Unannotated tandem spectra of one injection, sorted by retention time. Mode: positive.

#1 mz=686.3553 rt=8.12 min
255.307|4 / 468.066|9 / 627.472|6 / 668.209|12 / 669.390|100

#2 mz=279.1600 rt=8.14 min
81.069|9 / 95.075|10 / 109.089|6 / 123.068|7 / 137.081|11 / 148.970|24 /
151.098|8 / 165.029|8 / 179.097|6 / 181.067|4 / 195.129|7 / 204.999|100 /
209.225|10 / 223.185|7 / 243.211|17 / 261.191|37

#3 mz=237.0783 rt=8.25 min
98.115|4 / 104.110|67 / 105.076|5 / 123.059|11 / 135.022|10 / 138.109|4 /
139.059|7 / 140.171|6 / 149.163|4 / 160.154|9 / 163.196|18 / 164.131|6 /
177.225|16 / 179.173|8 / 180.096|18 / 205.073|7 / 218.175|4 / 219.233|100

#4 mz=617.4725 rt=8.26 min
337.216|100 / 338.223|6 / 339.236|72 / 532.315|4 / 599.542|8

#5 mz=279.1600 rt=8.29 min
95.005|6 / 109.088|4 / 123.119|5 / 137.042|6 / 148.952|30 / 151.011|4 /
165.051|5 / 195.073|7 / 204.981|100 / 209.155|7 / 223.217|5 / 243.139|11 /
261.186|31

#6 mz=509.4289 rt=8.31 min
104.010|12 / 105.064|6 / 154.106|30 / 356.312|100 / 427.287|4 / 448.384|4 /
466.340|4 / 478.463|27 / 491.426|13

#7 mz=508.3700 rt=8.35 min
104.021|100 / 184.099|9 / 431.227|6 / 449.237|8 / 489.337|6 / 490.409|15

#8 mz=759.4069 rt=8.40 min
164.920|11 / 184.073|7 / 189.031|4 / 241.062|10 / 245.093|18 / 371.196|4 /
401.208|100 / 639.455|6 / 677.404|7 / 701.355|15

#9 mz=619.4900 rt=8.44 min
337.252|6 / 338.291|5 / 339.271|100 / 340.239|8 / 601.443|5 / 619.495|83

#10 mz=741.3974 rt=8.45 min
164.921|5 / 219.174|9 / 220.179|5 / 303.165|6 / 313.118|7 / 369.181|30 /
522.335|10 / 571.220|13 / 599.249|10 / 627.283|65 / 655.312|5 / 656.424|7 /
658.632|5 / 683.346|100

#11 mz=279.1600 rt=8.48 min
81.053|6 / 95.037|8 / 109.129|7 / 123.038|9 / 137.074|11 / 148.943|26 /
151.141|7 / 165.141|8 / 195.097|8 / 203.909|4 / 205.010|100 / 209.122|10 /
223.128|5 / 243.155|16 / 261.224|26

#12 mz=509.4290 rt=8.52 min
154.028|32 / 356.184|100 / 448.210|4 / 478.296|27 / 491.280|10

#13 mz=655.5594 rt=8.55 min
104.992|9 / 301.211|100 / 313.791|5 / 373.164|21 / 375.182|93 / 377.196|42 /
395.207|14 / 418.931|4 / 468.960|5 / 543.195|6 / 573.422|8 / 599.254|10 /
614.426|5 / 635.148|4 / 637.412|6

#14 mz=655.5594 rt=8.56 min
301.093|52 / 302.107|6 / 355.139|5 / 359.249|6 / 373.083|32 / 374.254|13 /
375.112|100 / 376.193|4 / 377.182|72 / 378.339|7 / 395.062|6 / 543.224|5 /
561.906|6 / 570.318|10 / 573.331|27 / 574.499|5 / 579.328|5 / 594.699|5 /
595.401|9 / 597.415|23 / 598.409|4 / 599.215|19 / 611.316|11 / 619.363|4 /
620.239|6 / 623.450|19 / 637.390|40 / 638.327|28

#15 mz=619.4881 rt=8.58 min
337.289|4 / 339.267|100 / 340.202|5 / 619.482|66

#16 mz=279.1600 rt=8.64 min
95.039|5 / 109.002|4 / 123.067|5 / 136.993|8 / 148.941|28 / 151.126|4 /
165.074|5 / 195.090|5 / 205.009|100 / 209.150|6 / 222.994|6 / 243.138|13 /
261.151|23

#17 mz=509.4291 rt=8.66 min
154.088|31 / 356.336|100 / 449.423|4 / 478.346|27 / 491.454|8

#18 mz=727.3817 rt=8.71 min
215.083|6 / 393.095|6 / 403.214|6 / 411.418|5 / 463.331|8 / 527.283|6 /
574.589|6 / 575.414|7 / 589.301|6 / 607.509|12 / 608.332|5 / 623.060|8 /
629.345|19 / 635.536|5 / 639.359|13 / 640.250|14 / 644.772|10 / 646.130|7 /
650.980|9 / 666.331|10 / 667.477|14 / 668.480|20 / 669.343|100 / 670.183|6 /
681.425|5 / 691.370|28 / 709.253|49 / 710.012|14

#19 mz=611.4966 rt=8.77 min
184.067|19 / 187.202|14 / 221.238|17 / 281.100|13 / 331.120|19 / 333.170|17 /
355.203|18 / 356.081|51 / 413.489|12 / 418.314|38 / 473.397|25 / 497.145|13 /
499.311|15 / 511.304|13 / 513.308|27 / 518.778|11 / 529.173|12 / 535.193|12 /
551.223|40 / 553.412|69 / 555.043|30 / 558.275|57 / 575.497|11 / 576.357|11 /
579.326|75 / 580.287|18 / 593.336|100 / 594.492|39

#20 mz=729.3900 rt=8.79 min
425.237|4 / 643.294|4 / 644.399|14 / 647.298|9 / 669.171|6 / 670.341|35 /
671.282|100 / 673.022|4 / 693.333|7 / 710.484|8 / 711.396|10 / 712.307|6

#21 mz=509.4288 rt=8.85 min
154.029|33 / 356.200|100 / 478.318|32 / 491.370|8

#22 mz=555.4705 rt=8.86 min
95.085|26 / 133.085|30 / 146.088|22 / 163.828|32 / 224.937|22 / 317.175|37 /
319.915|20 / 401.092|22 / 482.782|26 / 486.427|26 / 488.865|26 / 510.226|23 /
537.431|34 / 537.575|59 / 538.374|100 / 541.730|25 / 551.717|25

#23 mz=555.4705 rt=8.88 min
264.269|4 / 274.934|5 / 293.270|6 / 376.863|5 / 381.311|5 / 393.357|5 /
394.452|9 / 395.302|8 / 403.254|6 / 407.079|7 / 423.479|6 / 463.205|8 /
471.026|5 / 473.191|4 / 495.516|5 / 496.465|4 / 497.269|19 / 498.174|7 /
505.392|4 / 510.395|7 / 519.443|28 / 523.433|30 / 525.965|5 / 537.407|100 /
538.365|84 / 547.024|9

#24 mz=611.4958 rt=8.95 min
174.911|4 / 301.219|5 / 326.831|4 / 355.184|6 / 356.007|8 / 370.323|4 /
417.263|34 / 418.369|100 / 442.390|7 / 451.431|5 / 521.459|7 / 524.447|5 /
535.408|12 / 551.439|6 / 553.419|13 / 555.161|7 / 557.630|12 / 558.337|69 /
567.312|5 / 576.348|5 / 579.388|6 / 592.716|8 / 593.438|22 / 594.372|24

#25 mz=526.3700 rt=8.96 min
104.107|43 / 105.110|14 / 184.073|100 / 185.076|38 / 186.077|29 / 508.365|13 /
526.376|38

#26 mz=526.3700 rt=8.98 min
183.995|39 / 185.009|15 / 186.072|9 / 507.306|50 / 508.297|100

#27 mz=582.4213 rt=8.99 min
104.107|39 / 118.036|8 / 175.984|7 / 209.887|5 / 283.262|100 / 368.220|5 /
376.197|7 / 396.830|6 / 488.929|7 / 499.212|7 / 526.176|12 / 551.768|6 /
561.784|6 / 574.078|7

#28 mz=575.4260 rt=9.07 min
295.176|25 / 297.208|9 / 387.321|8 / 403.340|7 / 521.461|8 / 539.425|19 /
556.481|4 / 557.437|100

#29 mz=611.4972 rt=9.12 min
417.407|34 / 418.358|100 / 442.450|9 / 551.320|4 / 558.408|80 / 579.492|6 /
593.435|17 / 594.436|22

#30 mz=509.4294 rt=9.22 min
154.027|30 / 356.211|100 / 478.328|30 / 491.382|10

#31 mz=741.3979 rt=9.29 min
298.176|18 / 324.121|16 / 444.187|11 / 461.152|10 / 603.505|12 / 609.404|18 /
619.710|25 / 620.603|21 / 621.459|76 / 625.596|13 / 643.587|46 / 656.366|28 /
659.590|28 / 678.158|11 / 680.459|15 / 681.398|42 / 682.339|18 / 683.431|100 /
684.237|14 / 695.625|15 / 697.213|11 / 699.394|16 / 705.217|37 / 709.262|16 /
722.594|22 / 723.505|28 / 724.474|42 / 730.037|27

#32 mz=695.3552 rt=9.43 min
184.142|11 / 390.832|5 / 414.350|7 / 571.068|8 / 575.547|11 / 597.693|5 /
610.319|8 / 613.306|9 / 620.571|6 / 635.405|16 / 636.175|6 / 637.422|100 /
649.451|5 / 659.609|8 / 663.426|9 / 677.536|23

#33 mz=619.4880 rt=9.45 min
339.261|84 / 340.320|6 / 619.494|100

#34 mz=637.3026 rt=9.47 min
200.143|5 / 337.035|17 / 356.343|5 / 363.276|4 / 393.091|64 / 413.039|9 /
449.167|5 / 469.114|15 / 525.166|24 / 581.238|100

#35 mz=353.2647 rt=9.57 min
107.112|7 / 109.091|28 / 134.091|12 / 138.916|9 / 170.025|7 / 171.019|21 /
172.078|31 / 191.178|16 / 211.192|12 / 213.238|14 / 219.236|23 / 222.284|12 /
223.977|12 / 230.046|20 / 243.303|10 / 261.309|9 / 265.236|22 / 270.190|9 /
273.128|21 / 279.264|50 / 293.165|25 / 294.327|18 / 295.235|34 / 307.363|14 /
309.680|18 / 325.361|14 / 335.328|100 / 336.290|40

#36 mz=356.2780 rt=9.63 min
81.107|10 / 94.936|11 / 98.077|9 / 123.141|100 / 129.021|6 / 140.111|83 /
154.117|23 / 185.039|5 / 199.049|15 / 255.238|6 / 266.222|11 / 282.304|5 /
296.183|12 / 297.195|12 / 300.196|8 / 310.365|6 / 313.328|7 / 325.231|6 /
338.265|11 / 339.145|28 / 356.281|73

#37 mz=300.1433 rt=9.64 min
97.109|9 / 105.969|4 / 125.160|6 / 131.947|6 / 198.777|6 / 200.237|20 /
225.126|13 / 239.895|4 / 242.293|5 / 245.276|6 / 246.043|9 / 254.012|7 /
256.125|5 / 258.090|10 / 259.861|5 / 264.193|29 / 271.951|4 / 281.103|4 /
282.231|56 / 283.290|75 / 300.146|100

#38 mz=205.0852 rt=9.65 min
104.069|16 / 118.841|11 / 129.104|10 / 136.170|10 / 164.921|17 / 194.948|11 /
199.843|10 / 205.088|100

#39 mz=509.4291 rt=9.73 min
153.998|28 / 240.079|5 / 356.192|100 / 357.238|4 / 478.295|28 / 491.300|9

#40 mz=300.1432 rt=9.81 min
148.019|5 / 180.017|16 / 182.112|7 / 183.155|10 / 239.946|26 / 240.939|4 /
258.869|9 / 272.205|6 / 282.269|27 / 283.261|100

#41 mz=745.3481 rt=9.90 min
104.107|33 / 129.099|5 / 133.086|7 / 154.946|6 / 164.920|19 / 184.073|100 /
186.135|6 / 187.050|6 / 219.861|5 / 228.212|6 / 252.065|5 / 381.876|5 /
395.885|6 / 477.327|6 / 480.203|5 / 575.174|8 / 631.234|22 / 663.448|13 /
685.440|58 / 686.444|39 / 687.300|22

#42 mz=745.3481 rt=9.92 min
183.974|17 / 399.236|4 / 625.477|9 / 627.929|5 / 629.155|6 / 641.625|4 /
659.808|5 / 660.578|9 / 663.496|21 / 685.241|35 / 686.316|30 / 687.240|100 /
700.996|5 / 710.491|5 / 713.552|5 / 727.311|38 / 728.394|21

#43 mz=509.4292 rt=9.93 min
154.036|31 / 356.176|100 / 357.242|4 / 478.288|28 / 491.362|6

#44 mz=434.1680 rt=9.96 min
237.063|32 / 385.077|100 / 416.937|23

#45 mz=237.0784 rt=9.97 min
57.081|9 / 88.978|4 / 95.105|7 / 100.046|4 / 104.061|94 / 105.054|29 /
119.118|4 / 121.992|19 / 123.089|6 / 132.992|8 / 137.000|8 / 138.102|4 /
138.975|6 / 140.153|17 / 145.173|6 / 149.148|12 / 159.053|8 / 171.026|8 /
172.064|5 / 189.164|8 / 191.118|9 / 195.127|5 / 201.117|5 / 219.150|100

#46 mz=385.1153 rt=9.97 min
149.044|8 / 163.060|100 / 181.071|13 / 237.079|5 / 281.050|27 / 299.061|13

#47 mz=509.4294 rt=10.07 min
154.014|34 / 356.187|100 / 357.175|6 / 449.193|12 / 478.324|25 / 491.315|16

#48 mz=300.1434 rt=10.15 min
97.115|9 / 106.002|9 / 112.963|7 / 154.024|9 / 167.132|11 / 168.207|6 /
171.101|20 / 184.087|6 / 199.056|29 / 202.050|7 / 216.159|6 / 241.163|27 /
241.923|32 / 242.929|56 / 244.301|7 / 246.848|5 / 262.923|17 / 264.297|24 /
268.178|6 / 282.302|42 / 283.222|100

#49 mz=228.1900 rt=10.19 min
97.076|4 / 109.130|4 / 151.123|5 / 175.074|50 / 193.120|100 / 210.159|13 /
211.114|93

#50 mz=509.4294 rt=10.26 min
154.038|31 / 356.228|100 / 449.318|5 / 478.352|26 / 491.404|10

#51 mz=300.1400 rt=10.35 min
71.049|4 / 88.066|10 / 100.020|7 / 125.001|4 / 159.039|9 / 167.987|5 /
169.056|7 / 182.179|6 / 184.143|13 / 198.926|7 / 200.021|9 / 200.990|5 /
210.159|5 / 225.045|5 / 230.151|8 / 245.095|9 / 257.964|6 / 271.098|6 /
281.892|41 / 283.205|100

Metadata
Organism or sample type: Homo sapiens
Acquired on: LTQ Velos ETD
Study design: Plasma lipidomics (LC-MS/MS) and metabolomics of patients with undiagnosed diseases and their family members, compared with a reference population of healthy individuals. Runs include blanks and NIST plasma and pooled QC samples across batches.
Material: blood plasma
Clinical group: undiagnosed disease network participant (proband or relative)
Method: LC-MS/MS lipidomics, positive mode
Study: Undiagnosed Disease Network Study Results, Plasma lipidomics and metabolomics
